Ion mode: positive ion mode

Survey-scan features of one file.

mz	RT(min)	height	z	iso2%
559.095	4.90	4.7e1	-	-
1036.272	4.90	4.2e1	-	-
1075.674	4.90	3.7e1	-	-
810.320	4.90	3.7e1	-	-
331.119	4.90	1.1e2	-	-
1399.227	4.90	1.1e2	1	-
531.112	4.90	1.1e2	-	-
706.130	4.90	1.0e2	1	35
695.153	4.90	9.6e1	-	-
663.126	4.90	9.1e1	1	-
373.080	4.90	8.7e1	-	-
696.167	4.90	8.1e1	1	-
809.325	4.90	6.9e1	1	-
601.073	4.90	5.6e1	1	-
813.162	4.90	5.1e1	-	-
514.096	4.90	4.6e1	-	-
147.047	4.90	4.3e1	-	-
541.106	4.90	4.1e1	-	-
678.147	4.90	3.8e1	-	-
1005.219	4.90	3.5e1	-	-
1089.164	4.90	3.2e1	-	-
619.075	4.91	7.9e1	-	-
412.017	4.91	7.1e1	-	-
499.079	4.91	6.5e1	-	-
1080.172	4.91	6.5e1	-	-
589.121	4.91	5.0e1	-	-
532.125	4.91	4.3e1	-	-
147.044	4.91	4.1e1	-	-
667.160	4.91	3.6e1	-	-
743.085	4.91	3.2e1	-	-
436.182	4.93	8.4e1	-	-
441.140	4.93	5.5e1	-	-
440.014	4.93	3.7e1	-	-
825.321	4.93	3.7e1	1	-
575.178	4.93	3.7e1	-	-
367.011	4.93	3.7e1	-	-
365.171	4.94	8.7e1	-	-
690.094	4.96	3.5e1	-	-
575.168	4.96	3.3e1	-	-
739.097	4.97	1.1e2	-	-
394.001	4.97	1.0e2	-	-
529.033	4.97	8.6e1	-	-
731.130	4.97	7.9e1	-	-
1073.160	4.97	7.9e1	-	-
732.089	4.97	7.4e1	-	-
518.132	4.97	4.7e1	-	-
1060.160	4.97	4.5e1	1	-
305.031	4.97	3.9e1	-	-
733.092	4.98	1.2e2	-	-
372.126	4.98	1.1e2	-	-
327.070	4.98	7.1e1	-	-
1129.100	4.98	5.5e1	-	-
380.052	4.98	4.8e1	-	-
749.091	4.98	3.8e1	-	-
839.158	4.98	3.1e1	-	-
372.132	4.99	1.0e2	-	-
397.014	4.99	8.9e1	-	-
600.061	4.99	3.6e1	-	-
1182.314	5.01	3.8e1	-	-
538.232	5.05	3.8e1	-	-
561.166	5.07	4.5e1	-	-
517.142	5.07	3.1e1	-	-
182.191	5.07	8.5e1	1	-
335.059	5.12	4.5e1	-	-
154.988	5.13	4.8e1	-	-
559.208	5.13	3.6e1	-	-
182.080	5.14	3.4e1	-	-
207.068	5.16	8.7e1	-	-
154.992	5.19	4.8e1	-	-
186.958	5.20	8.2e1	1	-
204.090	5.20	6.4e1	-	-
408.108	5.20	5.3e1	-	-
369.113	5.20	4.0e1	-	-
188.112	5.22	8.5e1	-	-
124.113	5.22	6.4e1	-	-
561.172	5.22	3.1e1	-	-
111.984	5.22	3.1e1	-	-
518.035	5.23	8.0e1	-	-
238.096	5.23	6.9e1	-	-
400.145	5.23	5.8e1	1	-
355.108	5.26	4.5e1	-	-
112.016	5.27	3.7e1	-	-
747.332	5.30	6.9e1	1	-
237.116	5.31	4.5e1	-	-
128.953	5.32	8.6e1	-	-
840.345	5.33	7.3e1	-	-
700.272	5.34	4.4e1	-	-
237.112	5.34	4.3e1	-	-
823.352	5.34	5.9e1	1	-
111.984	5.34	3.7e1	-	-
839.340	5.35	1.2e2	-	-
154.989	5.35	4.7e1	-	-
624.225	5.41	5.7e1	-	-
1202.406	5.42	1.1e2	1	-
502.174	5.42	6.1e1	1	-
631.146	5.42	3.4e1	-	-
207.065	5.43	1.1e2	-	-
557.160	5.43	3.3e1	-	-
610.206	5.44	6.0e1	-	-
615.174	5.44	4.0e1	-	-
610.215	5.51	7.8e1	1	-
186.961	5.52	7.8e1	-	-
169.980	5.54	3.3e1	-	-
130.968	5.59	1.1e2	-	-
102.015	5.59	4.4e1	-	-
158.004	5.60	1.2e2	-	-
186.958	5.68	7.9e1	-	-
777.330	5.71	3.3e1	-	-
110.017	5.72	3.6e1	-	-
592.180	5.73	9.0e1	1	15
128.953	5.73	8.3e1	-	-
309.226	5.74	4.6e1	1	-
810.331	5.75	5.3e1	1	-
647.121	5.77	4.1e1	-	-
646.105	5.77	3.8e1	-	-
809.330	5.78	1.0e2	-	-
207.067	5.80	5.7e1	-	-
457.211	5.80	4.1e1	-	-
616.323	5.83	3.4e1	-	-
502.085	5.89	7.3e1	-	-
972.278	5.89	4.8e1	-	-
955.250	5.89	1.1e2	1	39
766.147	5.89	1.0e2	1	-
899.245	5.89	7.0e1	-	-
454.092	5.89	6.9e1	-	-
436.113	5.89	6.5e1	-	-
672.155	5.89	4.5e1	-	-
929.222	5.89	3.9e1	-	-
893.298	5.89	3.4e1	-	-
1028.189	5.89	3.1e1	-	-
524.134	5.90	1.2e2	1	21
420.151	5.90	7.6e1	-	-
516.075	5.90	7.2e1	-	-
170.102	5.90	5.2e1	-	-
186.132	5.90	4.9e1	-	-
1026.202	5.90	4.8e1	-	-
1009.171	5.90	4.8e1	-	-
139.130	5.90	4.4e1	-	-
582.032	5.90	4.1e1	-	-
913.243	5.90	3.1e1	-	-
536.041	5.91	7.6e1	-	-
449.083	5.91	6.0e1	-	-
891.283	5.91	5.7e1	-	-
979.208	5.91	5.7e1	1	-
121.102	5.91	5.5e1	-	-
1009.159	5.91	5.4e1	-	-
879.282	5.91	3.6e1	-	-
897.268	5.91	3.4e1	1	-
1352.430	5.91	3.3e1	1	-
430.135	5.91	3.2e1	-	-
1011.173	5.91	3.1e1	-	-
531.043	5.92	6.7e1	-	-
837.355	5.92	4.6e1	-	-
1010.175	5.94	3.5e1	-	-
454.090	5.95	5.0e1	-	-
102.018	5.95	4.6e1	-	-
239.114	5.95	4.1e1	-	-
479.119	5.95	3.2e1	-	-
474.166	5.96	5.5e1	1	-
154.992	6.01	4.1e1	-	-
128.951	6.03	7.5e1	-	-
102.014	6.03	4.0e1	-	-
369.120	6.05	7.9e1	1	-
575.173	6.07	5.3e1	-	-
128.951	6.11	8.5e1	-	-
543.210	6.13	5.2e1	-	-
143.042	6.13	3.6e1	-	-
154.991	6.15	4.7e1	-	-
111.984	6.15	4.2e1	-	-
575.178	6.16	1.0e2	1	-
112.018	6.22	4.0e1	-	-
111.987	6.22	3.8e1	-	-
576.188	6.26	4.7e1	-	-
169.982	6.28	3.2e1	-	-
111.986	6.32	4.1e1	-	-
597.131	6.32	3.7e1	-	-
677.288	6.32	3.3e1	-	-
128.953	6.34	8.5e1	-	-
525.200	6.35	8.7e1	-	-
191.146	6.35	4.9e1	-	-
111.986	6.39	4.0e1	-	-
102.014	6.42	5.6e1	-	-
154.993	6.42	4.1e1	-	-
111.982	6.42	3.2e1	-	-
169.980	6.47	3.5e1	-	-
169.977	6.53	3.2e1	-	-
111.983	6.60	4.2e1	-	-
182.972	6.62	3.4e1	-	-
154.992	6.63	4.7e1	-	-
143.041	6.72	3.5e1	-	-
128.953	6.76	1.0e2	1	-
111.986	6.84	4.5e1	-	-
159.967	6.87	3.8e1	-	-
186.958	6.91	1.0e2	-	-
158.004	6.92	1.1e2	-	-
154.989	7.03	4.7e1	-	-
102.015	7.04	6.9e1	-	-
182.980	7.06	4.0e1	-	-
154.990	7.11	5.3e1	-	-
169.980	7.18	3.9e1	-	-
